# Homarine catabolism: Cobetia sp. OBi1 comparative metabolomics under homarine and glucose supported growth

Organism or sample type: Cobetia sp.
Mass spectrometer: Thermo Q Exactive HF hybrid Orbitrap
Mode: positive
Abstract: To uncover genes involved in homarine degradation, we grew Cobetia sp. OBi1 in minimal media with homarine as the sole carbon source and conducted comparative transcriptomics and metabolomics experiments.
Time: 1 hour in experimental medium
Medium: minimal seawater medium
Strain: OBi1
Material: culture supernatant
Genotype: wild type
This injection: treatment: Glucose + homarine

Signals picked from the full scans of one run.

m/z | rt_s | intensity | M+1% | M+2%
166.087 | 22 | 1.8e4 | - | -
178.098 | 22 | 1.7e4 | - | -
147.081 | 22 | 1.7e4 | - | -
283.070 | 23 | 1.1e5 | - | -
263.084 | 23 | 3.6e4 | - | -
420.215 | 23 | 3.5e4 | - | -
166.050 | 23 | 2.9e4 | - | -
343.155 | 23 | 2.1e4 | - | -
146.081 | 23 | 1.9e4 | - | -
100.051 | 23 | 1.7e4 | - | -
113.046 | 24 | 1.9e4 | - | -
379.140 | 24 | 1.9e4 | - | -
240.233 | 24 | 1.7e4 | - | -
196.108 | 25 | 8.1e4 | - | -
184.038 | 25 | 2.7e4 | - | -
115.076 | 25 | 2.4e4 | - | -
359.205 | 25 | 2.2e4 | - | -
355.103 | 25 | 2.2e4 | - | -
124.112 | 25 | 1.8e4 | - | -
202.217 | 26 | 3.0e4 | - | -
126.078 | 26 | 2.3e4 | - | -
106.066 | 26 | 2.3e4 | - | -
114.128 | 26 | 2.3e4 | - | -
67.030 | 26 | 1.8e4 | - | -
365.317 | 27 | 2.9e4 | - | -
162.103 | 27 | 2.3e4 | - | -
180.102 | 27 | 2.0e4 | - | -
141.102 | 27 | 2.0e4 | - | -
105.045 | 27 | 8.2e4 | - | -
310.045 | 27 | 5.3e4 | - | -
109.102 | 27 | 2.2e4 | - | -
228.123 | 27 | 1.8e4 | - | -
185.129 | 28 | 1.7e4 | - | -
258.280 | 30 | 2.7e4 | - | -
183.010 | 30 | 2.0e4 | - | -
449.338 | 30 | 1.8e4 | - | -
384.146 | 31 | 2.9e4 | - | -
216.096 | 31 | 2.4e4 | - | -
108.069 | 31 | 1.9e4 | - | -
165.103 | 31 | 1.8e4 | - | -
156.150 | 32 | 2.2e4 | - | -
334.311 | 32 | 2.1e4 | - | -
145.080 | 32 | 1.9e4 | - | -
323.270 | 32 | 1.8e4 | - | -
187.145 | 32 | 1.7e4 | - | -
358.130 | 33 | 3.8e4 | - | -
521.169 | 33 | 3.1e4 | - | -
278.066 | 33 | 2.9e4 | - | -
330.264 | 33 | 2.9e4 | - | -
120.081 | 33 | 2.3e4 | - | -
340.349 | 33 | 2.2e4 | - | -
231.251 | 33 | 2.2e4 | - | -
127.062 | 33 | 2.1e4 | - | -
100.087 | 33 | 2.0e4 | - | -
663.454 | 33 | 1.9e4 | - | -
208.021 | 33 | 1.8e4 | - | -
136.112 | 33 | 1.6e4 | - | -
262.238 | 34 | 2.0e4 | - | -
434.162 | 34 | 2.0e4 | - | -
371.327 | 35 | 3.4e4 | - | -
175.098 | 35 | 2.5e4 | - | -
105.045 | 36 | 7.6e4 | - | -
340.186 | 36 | 2.1e4 | - | -
140.011 | 36 | 2.1e4 | - | -
515.162 | 36 | 1.9e4 | - | -
428.207 | 36 | 1.8e4 | - | -
111.081 | 36 | 1.7e4 | - | -
213.094 | 36 | 1.7e4 | - | -
146.981 | 37 | 7.9e4 | - | -
383.114 | 37 | 4.6e4 | - | -
250.051 | 37 | 4.5e4 | - | -
144.928 | 37 | 2.5e4 | - | -
272.259 | 37 | 2.2e4 | - | -
183.010 | 38 | 2.3e4 | - | -
241.004 | 38 | 1.9e4 | - | -
325.081 | 38 | 1.8e4 | - | -
152.118 | 38 | 1.8e4 | - | -
241.060 | 39 | 8.0e4 | - | -
153.077 | 39 | 2.8e4 | - | -
62.983 | 39 | 2.8e4 | - | -
145.097 | 39 | 2.2e4 | - | -
334.311 | 39 | 2.0e4 | - | -
112.113 | 39 | 1.7e4 | - | -
423.157 | 39 | 2.3e4 | - | -
77.039 | 39 | 2.1e4 | - | -
227.941 | 39 | 1.9e4 | - | -
117.111 | 39 | 1.9e4 | - | -
105.034 | 39 | 1.7e4 | - | -
339.088 | 40 | 4.5e4 | - | -
213.065 | 40 | 2.6e4 | - | -
229.200 | 40 | 2.1e4 | - | -
228.123 | 40 | 2.0e4 | - | -
198.149 | 40 | 2.0e4 | - | -
127.062 | 40 | 1.9e4 | - | -
197.129 | 40 | 1.7e4 | - | -
193.002 | 41 | 1.5e5 | - | -
398.995 | 41 | 1.9e4 | - | -
93.035 | 41 | 1.9e4 | - | -
113.046 | 41 | 1.9e4 | - | -
262.144 | 41 | 1.8e4 | - | -
126.078 | 42 | 2.8e4 | - | -
313.176 | 42 | 2.8e4 | - | -
310.062 | 42 | 2.1e4 | - | -
114.055 | 42 | 1.9e4 | - | -
100.040 | 43 | 2.0e4 | - | -
355.103 | 43 | 1.9e4 | - | -
721.507 | 44 | 1.9e4 | - | -
141.066 | 45 | 2.0e4 | - | -
275.118 | 46 | 4.5e4 | - | -
224.100 | 46 | 4.0e4 | - | -
246.243 | 46 | 3.6e4 | - | -
521.359 | 46 | 2.5e4 | - | -
227.937 | 46 | 2.2e4 | - | -
140.011 | 46 | 1.9e4 | - | -
437.044 | 47 | 2.9e4 | - | -
207.124 | 47 | 2.9e4 | - | -
282.031 | 47 | 2.4e4 | - | -
140.071 | 47 | 2.2e4 | - | -
449.338 | 47 | 1.8e4 | - | -
182.191 | 47 | 1.6e4 | - | -
163.098 | 48 | 3.9e4 | - | -
216.096 | 48 | 2.1e4 | - | -
182.118 | 48 | 2.0e4 | - | -
175.098 | 49 | 2.3e4 | - | -
201.045 | 49 | 2.3e4 | - | -
195.123 | 50 | 3.6e4 | - | -
171.092 | 50 | 3.2e4 | - | -
75.094 | 50 | 2.0e4 | - | -
663.454 | 51 | 2.3e4 | - | -
406.057 | 51 | 2.1e4 | - | -
316.321 | 51 | 1.9e4 | - | -
240.233 | 51 | 1.8e4 | - | -
103.095 | 51 | 1.7e4 | - | -
174.186 | 51 | 1.7e4 | - | -
88.096 | 51 | 1.6e4 | - | -
105.045 | 52 | 8.3e4 | - | -
194.998 | 52 | 6.5e4 | - | -
220.170 | 52 | 2.9e4 | - | -
314.148 | 52 | 2.4e4 | - | -
79.042 | 52 | 2.3e4 | - | -
124.113 | 52 | 2.0e4 | - | -
359.205 | 52 | 1.9e4 | - | -
241.004 | 52 | 1.9e4 | - | -
231.077 | 52 | 2.8e4 | - | -
174.113 | 52 | 1.7e4 | - | -
278.212 | 52 | 1.6e4 | - | -
126.077 | 53 | 2.6e4 | - | -
126.092 | 53 | 2.0e4 | - | -
115.076 | 53 | 1.6e4 | - | -
223.977 | 54 | 7.1e4 | - | -
171.138 | 54 | 2.4e4 | - | -
428.207 | 54 | 2.1e4 | - | -
213.160 | 54 | 2.0e4 | - | -
144.982 | 55 | 1.4e5 | - | -
384.359 | 55 | 3.1e4 | - | -
340.349 | 55 | 2.6e4 | - | -
100.051 | 55 | 1.7e4 | - | -
472.177 | 56 | 3.6e4 | - | -
316.285 | 56 | 2.4e4 | - | -
127.123 | 56 | 2.4e4 | - | -
198.149 | 56 | 2.1e4 | - | -
153.103 | 56 | 2.1e4 | - | -
144.928 | 56 | 2.0e4 | - | -
200.969 | 56 | 2.0e4 | - | -
227.929 | 57 | 2.1e4 | - | -
399.395 | 57 | 2.0e4 | - | -
297.192 | 57 | 1.9e4 | - | -
218.212 | 57 | 1.7e4 | - | -
338.057 | 58 | 9.1e4 | - | -
60.058 | 58 | 6.8e4 | - | -
275.278 | 58 | 3.3e4 | - | -
109.102 | 58 | 2.8e4 | - | -
84.045 | 58 | 2.2e4 | - | -
100.088 | 58 | 1.9e4 | - | -
114.055 | 58 | 1.8e4 | - | -
292.015 | 59 | 1.1e5 | - | -
112.062 | 59 | 7.5e4 | - | -
279.060 | 59 | 3.4e4 | - | -
120.056 | 59 | 2.5e4 | - | -
325.081 | 59 | 2.4e4 | - | -
68.050 | 59 | 2.3e4 | - | -
126.077 | 59 | 2.3e4 | - | -
314.148 | 59 | 2.3e4 | - | -
121.076 | 59 | 2.2e4 | - | -
377.144 | 59 | 2.1e4 | - | -
108.045 | 59 | 2.1e4 | - | -
136.062 | 59 | 1.8e4 | - | -
272.259 | 59 | 1.6e4 | - | -
315.301 | 60 | 5.4e4 | - | -
172.097 | 60 | 2.1e4 | - | -
100.040 | 60 | 1.8e4 | - | -
209.013 | 61 | 8.3e4 | - | -
148.112 | 61 | 4.4e4 | - | -
147.056 | 61 | 3.5e4 | - | -
89.060 | 61 | 1.8e4 | - | -
116.107 | 62 | 1.5e5 | - | -
398.041 | 62 | 2.5e4 | - | -
128.144 | 62 | 1.9e4 | - | -
218.154 | 62 | 1.8e4 | - | -
129.077 | 62 | 1.8e4 | - | -
127.076 | 62 | 1.8e4 | - | -
188.128 | 62 | 1.8e4 | - | -
145.080 | 62 | 1.6e4 | - | -
95.050 | 63 | 2.5e4 | - | -
371.093 | 63 | 2.5e4 | - | -
500.190 | 63 | 2.3e4 | - | -
461.273 | 63 | 2.1e4 | - | -
229.199 | 63 | 2.1e4 | - | -
123.085 | 63 | 1.7e4 | - | -
197.129 | 64 | 1.7e4 | - | -
191.111 | 65 | 3.4e4 | - | -
302.306 | 65 | 3.3e4 | - | -
355.369 | 65 | 2.2e4 | - | -
162.103 | 65 | 2.1e4 | - | -
154.087 | 65 | 2.1e4 | - | -
294.952 | 65 | 1.9e4 | - | -
159.031 | 65 | 1.9e4 | - | -
186.222 | 65 | 2.3e4 | - | -
71.050 | 65 | 2.0e4 | - | -
262.144 | 65 | 1.8e4 | - | -
368.099 | 66 | 7.2e4 | - | -
78.956 | 66 | 2.0e4 | - | -
144.928 | 66 | 2.0e4 | - | -
108.057 | 66 | 1.8e4 | - | -
140.071 | 66 | 1.7e4 | - | -
105.045 | 67 | 7.8e4 | - | -
279.020 | 67 | 4.6e4 | - | -
136.112 | 67 | 2.2e4 | - | -
464.374 | 68 | 6.0e4 | - | -
126.078 | 68 | 3.9e4 | - | -
189.114 | 68 | 3.8e4 | - | -
338.093 | 68 | 3.3e4 | - | -
227.924 | 68 | 2.4e4 | - | -
306.181 | 68 | 1.9e4 | - | -
399.109 | 69 | 4.1e4 | - | -
340.084 | 69 | 3.7e4 | - | -
115.095 | 69 | 2.4e4 | - | -
489.087 | 69 | 2.2e4 | - | -
211.108 | 69 | 2.1e4 | - | -
183.010 | 69 | 2.1e4 | - | -
164.067 | 69 | 1.8e4 | - | -
136.062 | 69 | 1.7e4 | - | -
354.052 | 70 | 8.2e4 | - | -
299.044 | 70 | 4.3e4 | - | -
227.212 | 70 | 3.2e4 | - | -
243.055 | 70 | 3.0e4 | - | -
180.102 | 70 | 2.2e4 | - | -
420.332 | 70 | 2.1e4 | - | -
200.968 | 70 | 2.1e4 | - | -
185.165 | 70 | 2.1e4 | - | -
270.148 | 70 | 2.0e4 | - | -
93.035 | 70 | 1.9e4 | - | -
175.098 | 70 | 1.8e4 | - | -
93.045 | 71 | 5.5e4 | - | -
234.186 | 71 | 3.3e4 | - | -
251.985 | 71 | 2.8e4 | - | -
288.944 | 71 | 2.0e4 | - | -
75.094 | 71 | 2.0e4 | - | -
272.259 | 71 | 1.9e4 | - | -
198.149 | 71 | 1.8e4 | - | -
251.223 | 71 | 1.7e4 | - | -
187.144 | 73 | 2.5e4 | - | -
155.118 | 73 | 2.4e4 | - | -
141.102 | 73 | 2.2e4 | - | -
145.097 | 73 | 2.1e4 | - | -
399.395 | 73 | 2.0e4 | - | -
304.285 | 73 | 1.9e4 | - | -
154.098 | 73 | 1.8e4 | - | -
434.162 | 73 | 1.7e4 | - | -
262.092 | 74 | 7.0e4 | - | -
352.260 | 74 | 2.2e4 | - | -
226.211 | 74 | 2.1e4 | - | -
108.069 | 74 | 2.0e4 | - | -
182.118 | 74 | 1.8e4 | - | -
184.038 | 74 | 1.7e4 | - | -
172.133 | 75 | 1.8e4 | - | -
146.081 | 75 | 1.8e4 | - | -
336.326 | 76 | 6.2e4 | - | -
353.937 | 76 | 5.3e4 | - | -
133.064 | 76 | 4.9e4 | - | -
148.087 | 76 | 3.8e4 | - | -
62.983 | 76 | 2.5e4 | - | -
182.191 | 76 | 2.2e4 | - | -
227.920 | 76 | 1.8e4 | - | -
133.106 | 76 | 1.7e4 | - | -
228.233 | 77 | 3.1e4 | - | -
128.082 | 77 | 3.1e4 | - | -
499.188 | 77 | 1.1e5 | - | -
256.264 | 77 | 5.8e4 | - | -
279.125 | 77 | 4.7e4 | - | -
323.057 | 77 | 2.6e4 | - | -
294.207 | 77 | 2.5e4 | - | -
297.192 | 77 | 1.8e4 | - | -
416.374 | 77 | 1.7e4 | - | -
431.385 | 78 | 3.0e4 | - | -
100.040 | 78 | 2.3e4 | - | -
262.238 | 78 | 2.1e4 | - | -
288.113 | 78 | 2.1e4 | - | -
262.144 | 78 | 2.0e4 | - | -
256.166 | 78 | 1.8e4 | - | -
171.092 | 79 | 2.8e4 | - | -
449.338 | 79 | 2.7e4 | - | -
312.041 | 79 | 2.7e4 | - | -
515.161 | 79 | 2.4e4 | - | -
68.050 | 79 | 2.3e4 | - | -
82.053 | 80 | 3.3e4 | - | -
208.170 | 80 | 3.2e4 | - | -
79.042 | 80 | 2.2e4 | - | -
314.148 | 80 | 2.1e4 | - | -
120.056 | 80 | 1.8e4 | - | -
216.095 | 81 | 2.1e4 | - | -
166.087 | 81 | 1.8e4 | - | -
156.102 | 82 | 2.1e4 | - | -
318.301 | 83 | 2.6e4 | - | -
407.050 | 83 | 2.6e4 | - | -
411.990 | 83 | 2.3e4 | - | -
121.029 | 84 | 2.3e4 | - | -
180.102 | 84 | 2.0e4 | - | -
349.166 | 84 | 1.9e4 | - | -
236.074 | 84 | 1.8e4 | - | -
680.482 | 86 | 7.5e4 | 43 | -
610.185 | 86 | 7.0e4 | 59 | -
554.177 | 86 | 5.3e4 | - | -
412.122 | 86 | 4.4e4 | - | -
370.148 | 86 | 3.3e4 | - | -
628.195 | 86 | 3.2e4 | - | -
721.507 | 86 | 3.1e4 | - | -
560.471 | 86 | 2.6e4 | - | -
722.511 | 86 | 2.4e4 | - | -
227.915 | 86 | 2.3e4 | - | -
708.513 | 87 | 1.1e5 | 42 | -
684.203 | 87 | 2.9e4 | - | -
702.214 | 87 | 2.3e4 | - | -
386.154 | 88 | 6.4e4 | - | -
357.135 | 88 | 4.8e4 | - | -
107.061 | 88 | 4.4e4 | - | -
663.455 | 88 | 3.9e4 | - | -
466.079 | 88 | 3.0e4 | - | -
155.118 | 88 | 2.5e4 | - | -
324.218 | 88 | 2.1e4 | - | -
338.197 | 89 | 4.4e4 | - | -
354.170 | 89 | 4.1e4 | - | -
342.117 | 89 | 3.5e4 | - | -
343.155 | 89 | 3.3e4 | - | -
223.064 | 89 | 2.7e4 | - | -
175.098 | 89 | 1.9e4 | - | -
208.021 | 89 | 1.8e4 | - | -
336.181 | 89 | 1.8e4 | - | -
155.107 | 89 | 1.8e4 | - | -
164.067 | 89 | 1.7e4 | - | -
422.143 | 89 | 1.1e5 | 28 | -
356.222 | 89 | 7.2e4 | - | -
341.186 | 89 | 7.1e4 | - | -
370.202 | 89 | 5.3e4 | - | -
364.197 | 89 | 4.9e4 | - | -
300.123 | 89 | 4.8e4 | - | -
386.197 | 89 | 4.1e4 | - | -
356.186 | 89 | 3.4e4 | - | -
324.181 | 89 | 3.1e4 | - | -
314.085 | 89 | 3.1e4 | - | -
322.202 | 89 | 2.9e4 | - | -
326.085 | 89 | 2.7e4 | - | -
227.911 | 89 | 2.4e4 | - | -
389.112 | 89 | 2.2e4 | - | -
215.088 | 89 | 2.1e4 | - | -
326.175 | 90 | 7.5e4 | - | -
227.103 | 90 | 6.8e4 | - | -
297.113 | 90 | 6.6e4 | - | -
279.102 | 90 | 6.2e4 | - | -
314.175 | 90 | 5.3e4 | - | -
319.139 | 90 | 4.4e4 | - | -
314.233 | 90 | 3.4e4 | - | -
321.089 | 90 | 3.3e4 | - | -
340.349 | 90 | 2.6e4 | - | -
272.186 | 91 | 1.1e5 | - | -
305.116 | 91 | 7.0e4 | - | -
358.166 | 91 | 4.9e4 | - | -
126.078 | 91 | 3.8e4 | - | -
360.180 | 92 | 1.1e5 | 27 | -
261.124 | 92 | 8.8e4 | - | -
292.223 | 92 | 6.6e4 | - | -
253.123 | 92 | 6.1e4 | - | -
322.186 | 92 | 4.8e4 | - | -
308.186 | 92 | 4.1e4 | - | -
263.107 | 92 | 4.1e4 | - | -
315.123 | 92 | 4.0e4 | - | -
219.102 | 92 | 3.8e4 | - | -
327.009 | 92 | 3.5e4 | - | -
228.106 | 92 | 3.4e4 | - | -
278.118 | 92 | 3.3e4 | - | -
342.190 | 92 | 2.7e4 | - | -
358.122 | 93 | 1.1e5 | - | -
281.118 | 93 | 8.5e4 | - | -
269.118 | 93 | 7.5e4 | - | -
293.058 | 93 | 6.4e4 | - | -
240.196 | 93 | 4.7e4 | - | -
280.176 | 93 | 4.0e4 | - | -
295.097 | 93 | 3.5e4 | - | -
362.170 | 93 | 3.5e4 | - | -
314.139 | 93 | 3.3e4 | - | -
